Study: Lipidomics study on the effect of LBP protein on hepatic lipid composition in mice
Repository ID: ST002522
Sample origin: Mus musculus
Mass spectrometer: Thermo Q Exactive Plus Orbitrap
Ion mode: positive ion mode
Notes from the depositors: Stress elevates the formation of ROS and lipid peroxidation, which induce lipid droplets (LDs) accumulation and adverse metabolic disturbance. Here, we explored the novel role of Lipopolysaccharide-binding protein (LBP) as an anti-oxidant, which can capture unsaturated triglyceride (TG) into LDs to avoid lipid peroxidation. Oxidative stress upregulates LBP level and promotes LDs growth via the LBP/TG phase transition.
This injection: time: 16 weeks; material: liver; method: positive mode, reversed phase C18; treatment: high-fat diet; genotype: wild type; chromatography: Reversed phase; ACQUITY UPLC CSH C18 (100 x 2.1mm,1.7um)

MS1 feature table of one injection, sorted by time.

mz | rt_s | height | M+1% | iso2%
447.349 | 503 | 7.5e4 | - | -
656.585 | 503 | 7.1e4 | - | -
940.531 | 504 | 4.3e5 | 51 | -
805.057 | 504 | 3.8e5 | - | -
866.526 | 504 | 3.5e5 | 53 | -
889.532 | 504 | 2.9e5 | - | -
934.513 | 504 | 2.3e5 | 56 | -
864.513 | 504 | 2.2e5 | - | -
718.542 | 504 | 2.1e5 | - | -
902.523 | 504 | 1.9e5 | - | -
1002.502 | 504 | 1.9e5 | - | -
817.056 | 504 | 1.6e5 | - | -
252.205 | 504 | 1.4e5 | - | -
1008.519 | 504 | 1.4e5 | - | -
343.249 | 504 | 1.3e5 | - | -
281.212 | 504 | 1.2e5 | - | -
840.626 | 504 | 1.2e5 | - | -
228.106 | 504 | 1.0e5 | - | -
930.504 | 504 | 1.0e5 | - | -
341.270 | 504 | 9.8e4 | - | -
313.202 | 504 | 9.2e4 | - | -
758.225 | 504 | 8.8e4 | - | -
376.271 | 504 | 8.4e4 | - | -
476.361 | 504 | 7.6e4 | - | -
820.529 | 506 | 1.5e6 | 58 | 21
856.588 | 506 | 1.2e6 | 46 | 17
862.514 | 506 | 3.7e5 | - | -
826.601 | 506 | 3.2e5 | 71 | -
841.623 | 506 | 2.6e5 | 51 | -
924.506 | 506 | 2.0e5 | - | -
877.807 | 506 | 2.0e5 | 49 | -
410.764 | 506 | 1.6e5 | - | -
882.498 | 506 | 1.5e5 | - | -
1018.477 | 506 | 1.3e5 | - | -
201.136 | 506 | 1.1e5 | - | -
263.202 | 506 | 1.0e5 | - | -
370.297 | 506 | 8.9e4 | - | -
287.242 | 506 | 7.4e4 | - | -
418.881 | 506 | 7.3e4 | - | -
401.343 | 506 | 7.1e4 | - | -
790.533 | 507 | 7.2e5 | 46 | -
719.574 | 507 | 3.3e5 | - | -
750.510 | 507 | 3.0e5 | - | -
235.170 | 507 | 1.1e5 | - | -
824.584 | 507 | 1.1e5 | - | -
241.217 | 507 | 9.6e4 | - | -
530.408 | 507 | 8.8e4 | - | -
452.396 | 507 | 8.6e4 | - | -
385.338 | 507 | 7.1e4 | - | -
890.579 | 508 | 8.9e5 | 45 | 14
904.595 | 508 | 4.7e5 | 49 | -
613.523 | 508 | 4.5e5 | - | -
895.535 | 508 | 4.4e5 | - | -
627.539 | 508 | 3.3e5 | - | -
909.551 | 508 | 2.9e5 | - | -
790.568 | 508 | 1.3e5 | - | -
604.500 | 508 | 1.2e5 | - | -
209.118 | 508 | 8.8e4 | - | -
294.216 | 508 | 8.4e4 | - | -
626.538 | 508 | 8.3e4 | - | -
540.449 | 508 | 7.2e4 | - | -
982.281 | 508 | 7.2e4 | - | -
714.511 | 510 | 1.1e6 | 45 | 11
736.492 | 510 | 3.1e5 | 43 | -
922.558 | 510 | 2.0e5 | 52 | -
814.542 | 510 | 1.9e5 | - | -
870.545 | 510 | 1.5e5 | - | -
758.475 | 510 | 1.3e5 | - | -
350.894 | 510 | 8.3e4 | - | -
854.571 | 511 | 1.1e6 | 53 | -
452.521 | 511 | 2.3e5 | - | -
882.604 | 511 | 1.3e5 | - | -
380.215 | 511 | 8.2e4 | - | -
496.423 | 511 | 8.2e4 | - | -
228.270 | 511 | 7.2e4 | - | -
278.894 | 511 | 7.2e4 | - | -
339.291 | 513 | 1.4e6 | 24 | -
786.507 | 513 | 1.0e6 | 48 | -
792.579 | 513 | 9.3e5 | 46 | -
808.488 | 513 | 4.7e5 | 47 | -
512.418 | 513 | 9.9e4 | - | -
1400.836 | 513 | 9.8e4 | - | -
279.197 | 513 | 7.8e4 | - | -
738.511 | 514 | 7.1e5 | 49 | -
797.534 | 514 | 6.2e5 | 60 | -
775.552 | 514 | 4.7e5 | 36 | -
816.553 | 514 | 3.9e5 | - | -
819.516 | 514 | 3.1e5 | - | -
776.523 | 514 | 2.3e5 | 55 | -
760.492 | 514 | 2.0e5 | - | -
424.898 | 514 | 1.1e5 | - | -
295.958 | 514 | 9.6e4 | - | -
342.300 | 514 | 7.5e4 | - | -
292.228 | 514 | 7.3e4 | - | -
490.376 | 515 | 1.3e5 | - | -
232.117 | 515 | 9.5e4 | - | -
258.099 | 515 | 9.4e4 | - | -
217.196 | 515 | 9.2e4 | - | -
546.439 | 515 | 7.7e4 | - | -
216.924 | 515 | 7.5e4 | - | -
794.513 | 517 | 7.6e5 | 45 | -
839.532 | 517 | 3.2e5 | - | -
836.498 | 517 | 1.7e5 | - | -
916.535 | 517 | 8.1e4 | - | -
623.507 | 517 | 7.4e4 | - | -
766.539 | 518 | 1.5e6 | 52 | -
628.555 | 520 | 3.1e5 | - | -
1270.309 | 521 | 1.7e6 | 96 | -
890.525 | 521 | 1.0e6 | 58 | -
1236.313 | 522 | 8.5e5 | 150 | -
833.536 | 522 | 7.7e5 | 128 | -
860.546 | 522 | 6.5e5 | - | -
740.526 | 524 | 1.7e6 | - | -
1623.120 | 524 | 1.6e6 | 199 | -
1228.830 | 524 | 1.6e6 | - | -
868.027 | 524 | 8.6e5 | - | -
207.136 | 524 | 7.7e5 | - | -
1262.821 | 524 | 7.1e5 | - | -
422.763 | 525 | 1.2e6 | - | -
353.270 | 525 | 5.6e5 | - | -
255.232 | 525 | 4.6e5 | - | -
842.063 | 527 | 1.6e6 | - | -
1660.129 | 527 | 8.3e5 | - | -
279.160 | 527 | 5.1e5 | - | -
518.407 | 529 | 5.3e5 | - | -
490.375 | 529 | 2.6e5 | - | -
208.394 | 530 | 1.3e6 | - | -
1664.164 | 530 | 1.2e6 | - | -
208.400 | 530 | 9.1e5 | - | -
891.639 | 530 | 6.2e5 | - | -
890.641 | 530 | 4.8e5 | - | -
778.537 | 530 | 4.6e5 | - | -
791.067 | 530 | 3.8e5 | - | -
299.259 | 530 | 3.6e5 | - | -
213.113 | 530 | 2.1e5 | - | -
793.553 | 531 | 1.6e6 | - | -
728.523 | 531 | 1.4e6 | 42 | -
1535.158 | 531 | 1.0e6 | 108 | -
790.538 | 531 | 8.4e5 | 37 | -
1510.146 | 531 | 4.8e5 | - | -
281.248 | 531 | 4.2e5 | - | -
777.556 | 531 | 4.1e5 | - | -
627.539 | 531 | 4.0e5 | - | -
787.529 | 531 | 3.4e5 | - | -
280.236 | 531 | 2.5e5 | - | -
243.160 | 531 | 1.7e5 | - | -
299.222 | 531 | 1.7e5 | - | -
202.108 | 531 | 1.6e5 | - | -
792.591 | 532 | 7.9e5 | - | -
776.581 | 532 | 5.3e5 | - | -
861.536 | 532 | 3.9e5 | - | -
283.191 | 532 | 2.8e5 | - | -
309.243 | 532 | 2.7e5 | - | -
215.128 | 532 | 2.6e5 | - | -
300.145 | 532 | 2.5e5 | - | -
243.123 | 532 | 2.2e5 | - | -
255.196 | 532 | 1.8e5 | - | -
275.201 | 532 | 1.4e5 | - | -
862.627 | 534 | 1.0e6 | - | -
752.527 | 534 | 1.0e6 | - | -
874.790 | 534 | 4.7e5 | - | -
884.611 | 534 | 4.7e5 | 60 | -
286.238 | 534 | 4.7e5 | - | -
852.803 | 534 | 4.6e5 | - | -
274.275 | 534 | 2.9e5 | - | -
209.133 | 534 | 2.9e5 | - | -
253.217 | 534 | 2.9e5 | - | -
257.175 | 534 | 1.8e5 | - | -
209.154 | 534 | 1.3e5 | - | -
714.510 | 535 | 7.6e5 | - | -
814.538 | 535 | 7.6e5 | 46 | -
874.495 | 535 | 4.1e5 | 53 | -
210.134 | 535 | 1.4e5 | - | -
265.180 | 535 | 1.3e5 | - | -
290.160 | 535 | 1.3e5 | - | -
880.511 | 536 | 1.0e6 | 69 | -
747.498 | 536 | 3.0e5 | - | -
577.520 | 538 | 8.7e5 | - | -
390.322 | 538 | 1.9e5 | - | -
872.540 | 539 | 1.5e6 | - | -
1691.110 | 542 | 1.4e6 | - | -
1588.130 | 542 | 1.2e6 | - | -
226.145 | 543 | 1.6e6 | - | -
988.688 | 543 | 1.4e6 | - | -
226.151 | 543 | 1.3e6 | - | -
794.064 | 544 | 1.5e6 | - | -
930.611 | 544 | 1.1e6 | - | -
925.516 | 544 | 7.7e5 | - | -
796.587 | 546 | 7.3e5 | - | -
202.400 | 548 | 1.5e6 | - | -
817.563 | 548 | 1.2e6 | 56 | -
1595.089 | 548 | 8.5e5 | - | -
1581.085 | 548 | 6.5e5 | - | -
1589.136 | 552 | 1.3e6 | - | -
749.536 | 552 | 8.8e5 | - | -
863.569 | 553 | 1.6e6 | - | -
1562.116 | 553 | 7.1e5 | - | -
1527.123 | 554 | 1.8e6 | 192 | -
379.029 | 554 | 1.4e6 | - | -
778.047 | 554 | 1.2e6 | - | -
